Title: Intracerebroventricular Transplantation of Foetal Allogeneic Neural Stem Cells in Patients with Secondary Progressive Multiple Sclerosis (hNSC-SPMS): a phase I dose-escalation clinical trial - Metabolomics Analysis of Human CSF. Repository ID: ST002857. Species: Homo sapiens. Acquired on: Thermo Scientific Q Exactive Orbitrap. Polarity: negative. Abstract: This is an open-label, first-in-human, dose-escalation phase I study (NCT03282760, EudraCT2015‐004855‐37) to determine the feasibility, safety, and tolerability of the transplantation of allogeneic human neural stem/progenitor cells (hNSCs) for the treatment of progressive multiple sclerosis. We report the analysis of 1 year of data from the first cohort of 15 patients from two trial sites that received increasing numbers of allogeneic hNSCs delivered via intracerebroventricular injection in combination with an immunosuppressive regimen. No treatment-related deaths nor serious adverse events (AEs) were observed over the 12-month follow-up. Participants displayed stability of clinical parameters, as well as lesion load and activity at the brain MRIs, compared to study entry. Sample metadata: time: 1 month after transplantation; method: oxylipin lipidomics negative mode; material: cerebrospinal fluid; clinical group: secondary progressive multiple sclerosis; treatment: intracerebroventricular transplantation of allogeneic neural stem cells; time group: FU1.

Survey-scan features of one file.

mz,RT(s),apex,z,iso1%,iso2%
210.0660,341,1.2e5,-,-,-
129.0544,341,6.8e4,-,-,-
686.1704,341,6.1e4,-,-,-
672.1481,341,2.4e5,1,58,42
136.0466,341,2.3e5,-,-,-
285.0649,341,2.1e5,-,-,-
211.0458,341,1.5e5,-,-,-
150.9878,341,1.2e5,-,-,-
169.0336,341,1.2e5,-,-,-
241.0388,341,1.2e5,-,-,-
378.2764,341,1.2e5,-,-,-
312.1721,341,1.0e5,-,-,-
133.0678,341,9.4e4,-,-,-
422.1901,341,8.3e4,-,-,-
697.1699,341,8.1e4,-,-,-
103.0387,341,7.4e4,-,-,-
746.1192,342,1.3e5,-,-,-
211.0633,342,1.3e5,-,-,-
243.0531,342,1.1e5,-,-,-
283.0859,342,9.1e4,-,-,-
227.0217,342,9.1e4,-,-,-
361.0802,342,8.5e4,-,-,-
207.0872,342,8.2e4,-,-,-
313.6567,342,3.1e5,-,-,-
165.2606,342,3.1e5,-,-,-
312.4980,342,2.8e5,-,-,-
164.8178,342,2.6e5,-,-,-
499.3642,342,1.3e5,-,-,-
239.4449,342,9.3e4,-,-,-
223.3751,342,8.2e4,-,-,-
222.6793,342,8.0e4,-,-,-
313.4958,342,6.1e4,-,-,-
238.6724,342,8.2e4,-,-,-
156.9800,342,4.1e4,-,-,-
747.1178,343,1.1e5,1,52,-
379.2690,343,5.7e4,-,-,-
157.0107,343,4.5e4,-,-,-
191.0190,343,4.0e4,-,-,-
745.1181,343,1.9e5,-,-,-
301.0234,343,4.8e4,-,-,-
782.0968,343,4.5e4,-,-,-
101.9323,343,3.1e4,-,-,-
148.8201,343,2.7e4,-,-,-
165.2624,343,1.6e5,-,-,-
164.8207,343,1.1e5,-,-,-
312.5060,343,1.1e5,-,-,-
293.1795,343,2.4e4,-,-,-
160.8918,343,2.5e4,-,-,-
521.1370,344,3.0e5,1,38,25
739.1033,344,3.8e4,1,63,75
544.1533,344,3.1e4,-,-,-
795.1478,344,3.3e5,1,69,95
613.0761,344,2.3e5,1,56,36
785.0543,344,2.2e5,1,65,80
431.0326,344,1.9e5,1,33,22
445.3329,344,3.6e4,-,-,-
568.9746,344,3.4e4,-,-,-
128.0341,344,2.3e4,-,-,-
659.0271,345,3.3e5,1,59,42
749.0777,345,7.3e4,1,68,60
701.0741,345,5.2e4,-,-,-
586.9871,345,2.4e4,-,-,-
669.1207,345,1.9e5,1,54,-
163.0866,345,3.0e4,-,-,-
222.1244,345,2.9e4,-,-,-
182.0814,345,2.2e4,-,-,-
597.0806,345,2.4e5,1,59,31
655.0687,345,1.2e5,-,-,-
153.1023,345,2.9e4,-,-,-
158.9857,345,2.6e4,-,-,-
216.1236,345,2.3e4,-,-,-
161.0710,345,2.1e4,-,-,-
477.3434,346,5.8e4,-,-,-
669.4587,346,3.5e4,-,-,-
169.0972,346,3.1e4,-,-,-
696.1465,346,2.1e5,1,64,42
465.0564,346,1.7e5,1,46,21
589.0703,346,1.4e5,1,50,-
274.9718,346,5.9e4,-,-,-
716.1822,346,5.1e4,-,-,-
232.9243,346,4.3e4,-,-,-
704.1422,346,3.9e4,-,-,-
688.1141,346,3.1e4,-,-,-
124.0503,346,2.7e4,-,-,-
220.1088,346,2.3e4,-,-,-
680.1550,346,2.2e4,-,-,-
127.0500,346,2.9e5,-,-,-
423.0094,346,2.5e5,1,21,16
347.0113,346,2.2e5,1,23,-
304.9643,346,1.9e5,-,-,-
538.0956,346,1.7e5,-,-,-
771.1162,346,1.7e5,1,77,59
699.1492,346,1.5e5,1,55,-
695.1662,346,1.0e5,-,-,-
415.0923,346,9.6e4,-,-,-
710.1654,346,8.2e4,1,57,-
414.9974,346,7.8e4,-,-,-
389.0584,346,7.6e4,-,-,-
681.1503,346,6.3e4,1,46,-
625.1674,346,5.9e4,-,-,-
393.0168,346,5.7e4,-,-,-
453.0375,346,5.7e4,-,-,-
350.9697,346,5.2e4,-,-,-
715.1813,346,4.5e4,-,-,-
563.1302,346,3.5e4,-,-,-
305.9633,346,3.4e4,-,-,-
317.0184,346,2.8e4,-,-,-
171.0661,346,2.5e4,-,-,-
594.4831,346,2.3e4,-,-,-
539.0931,347,1.6e5,1,39,30
571.1109,347,1.5e5,1,56,58
463.0956,347,1.2e5,-,-,-
301.0056,347,7.4e4,-,-,-
343.0527,347,7.1e4,-,-,-
193.0613,347,2.4e4,-,-,-
165.2607,347,2.1e5,-,-,-
164.8175,347,2.0e5,-,-,-
522.3262,347,1.0e5,-,-,-
519.8354,347,9.3e4,-,-,-
773.2045,347,9.2e4,1,54,-
746.1687,347,8.5e4,1,54,32
137.0264,347,7.9e4,-,-,-
227.0217,347,5.9e4,-,-,-
704.1659,347,5.4e4,-,-,-
238.6718,347,5.3e4,-,-,-
313.6567,347,4.5e4,-,-,-
312.4976,347,4.4e4,-,-,-
299.0511,347,3.3e4,-,-,-
206.0929,347,2.6e4,-,-,-
224.0313,348,2.9e5,-,-,-
490.9972,348,2.6e5,1,50,-
164.8200,348,1.6e5,-,-,-
519.8499,348,7.7e4,-,-,-
641.0145,348,6.8e4,1,62,43
169.0336,348,3.8e4,-,-,-
702.0745,348,3.6e4,-,-,-
758.1144,348,3.0e4,-,-,-
100.9979,348,2.7e4,-,-,-
734.0961,348,2.3e5,1,50,-
210.0659,348,9.0e4,-,-,-
761.1313,348,5.3e4,-,-,-
297.2439,348,2.9e4,-,-,-
403.3064,348,2.0e5,1,25,-
756.1162,348,4.3e4,-,-,-
737.0940,348,4.2e4,-,-,-
152.0050,348,3.1e4,-,-,-
157.0860,348,3.0e4,-,-,-
759.1143,348,2.8e4,-,-,-
357.0138,348,1.7e5,-,-,-
283.2643,348,1.7e5,-,-,-
447.0641,348,1.6e5,1,48,24
281.2486,348,1.4e5,-,-,-
613.5421,348,9.7e4,1,53,-
587.5078,348,6.4e4,1,50,-
593.4790,348,5.8e4,-,-,-
433.0115,348,3.2e4,-,-,-
359.0110,348,2.6e4,-,-,-
492.9953,349,7.4e4,-,-,-
595.4941,349,6.8e4,-,-,-
565.1085,349,4.5e4,-,-,-
685.1517,349,2.6e5,1,60,52
667.1416,349,2.4e5,1,65,-
721.1270,349,2.1e5,1,55,95
223.3755,349,8.6e4,-,-,-
239.4452,349,8.3e4,-,-,-
732.1223,349,5.2e4,1,75,-
243.0531,349,5.7e4,-,-,-
658.0668,349,2.3e4,-,-,-
793.1689,350,2.4e5,1,80,88
581.1047,350,9.4e4,1,52,-
222.6786,350,5.2e4,-,-,-
463.0591,350,3.7e4,-,-,-
759.1693,350,3.1e4,1,70,-
625.1488,350,3.3e5,1,49,37
579.0700,350,2.9e5,1,48,29
797.1268,350,2.8e5,1,70,69
715.1256,350,2.2e5,1,68,-
761.1502,350,1.7e5,-,-,-
762.1506,350,1.6e5,-,-,-
655.0667,350,1.5e5,1,65,54
763.1492,350,1.3e5,1,37,-
565.0162,350,7.1e4,1,49,40
206.9963,350,4.3e4,-,-,-
639.0368,350,2.4e4,-,-,-
285.0651,350,4.4e4,-,-,-
645.1304,351,2.2e4,-,-,-
657.1590,351,2.1e5,1,43,17
283.0857,351,6.9e4,-,-,-
713.0548,351,6.7e4,1,69,48
736.0634,351,2.5e4,-,-,-
609.1532,352,5.0e4,-,-,-
773.1129,352,2.5e4,-,-,-
149.0345,352,7.9e4,-,-,-
152.0818,352,2.5e4,-,-,-
141.0658,352,2.2e5,-,-,-
222.6828,353,2.7e4,-,-,-
283.2641,353,8.9e4,-,-,-
579.1617,353,3.8e4,-,-,-
129.0317,353,2.3e4,-,-,-
752.1945,354,1.2e5,-,-,-
753.1955,354,1.1e5,1,70,34
773.2065,354,8.9e4,1,68,39
767.2087,354,6.5e4,-,-,-
766.2095,354,5.9e4,-,-,-
713.1470,354,5.2e4,1,56,-
782.2036,354,3.3e4,-,-,-
417.0714,354,3.2e4,-,-,-
563.1295,354,9.5e4,1,52,34
771.1888,354,3.7e4,-,-,-
123.0381,354,2.3e4,-,-,-
493.0870,354,2.2e4,-,-,-
667.1417,355,1.6e5,-,-,-
668.1424,355,1.2e5,1,51,-
594.6326,355,6.5e4,1,54,-
769.1874,355,4.7e4,-,-,-
770.1865,355,3.7e4,-,-,-
748.1668,355,2.7e4,-,-,-
495.0488,355,2.4e4,-,-,-
727.1098,355,7.1e4,1,60,-
127.0388,356,2.2e4,-,-,-
397.3319,356,2.1e4,-,-,-
157.0861,356,2.6e4,-,-,-
449.3127,356,8.0e4,1,28,-
618.4775,357,6.2e4,1,41,-
767.5324,357,4.1e4,-,-,-
425.3638,357,3.1e4,-,-,-
741.5163,357,3.0e4,-,-,-
491.3594,358,9.4e4,1,35,-
781.5478,359,5.6e4,1,51,-
499.0900,359,2.7e4,-,-,-
158.9858,359,2.4e4,-,-,-
795.5636,359,5.2e4,-,-,-
153.0295,359,2.3e4,-,-,-
473.4000,360,4.6e4,-,-,-
769.5477,360,4.3e4,-,-,-
497.0929,360,3.9e4,-,-,-
228.1602,360,2.3e4,-,-,-
691.5375,362,2.7e4,-,-,-
251.1402,363,2.1e4,-,-,-
591.4634,364,2.8e4,-,-,-
129.0320,367,3.7e4,-,-,-
184.0874,367,2.2e4,-,-,-
264.0302,367,2.2e4,-,-,-
171.1018,368,2.2e4,-,-,-
146.9376,369,2.7e4,-,-,-
231.9314,369,2.5e4,-,-,-
155.0897,369,2.1e4,-,-,-
179.0454,374,2.1e4,-,-,-
224.0315,375,6.0e4,-,-,-
228.1602,380,2.1e4,-,-,-
226.1445,382,2.2e4,-,-,-
212.0573,386,2.1e4,-,-,-
146.9376,387,2.8e4,-,-,-
136.0757,390,2.3e4,-,-,-
146.9376,392,4.8e4,-,-,-
226.1446,393,2.4e4,-,-,-
202.0730,393,2.1e4,-,-,-
160.0700,394,2.3e4,-,-,-
208.0974,394,2.3e4,-,-,-
132.0321,394,2.1e4,-,-,-
265.1559,395,2.1e4,-,-,-
219.0772,395,2.2e4,-,-,-
263.1515,395,2.1e4,-,-,-
108.0078,397,2.1e4,-,-,-
200.0460,397,2.1e4,-,-,-
156.0194,400,2.1e4,-,-,-
119.0432,400,2.3e4,-,-,-
220.0724,400,2.1e4,-,-,-
176.0710,404,2.2e4,-,-,-
224.0935,409,2.2e4,-,-,-
201.0664,411,2.2e4,-,-,-
213.1240,412,2.1e4,-,-,-
162.0188,412,2.1e4,-,-,-
262.1198,415,2.1e4,-,-,-
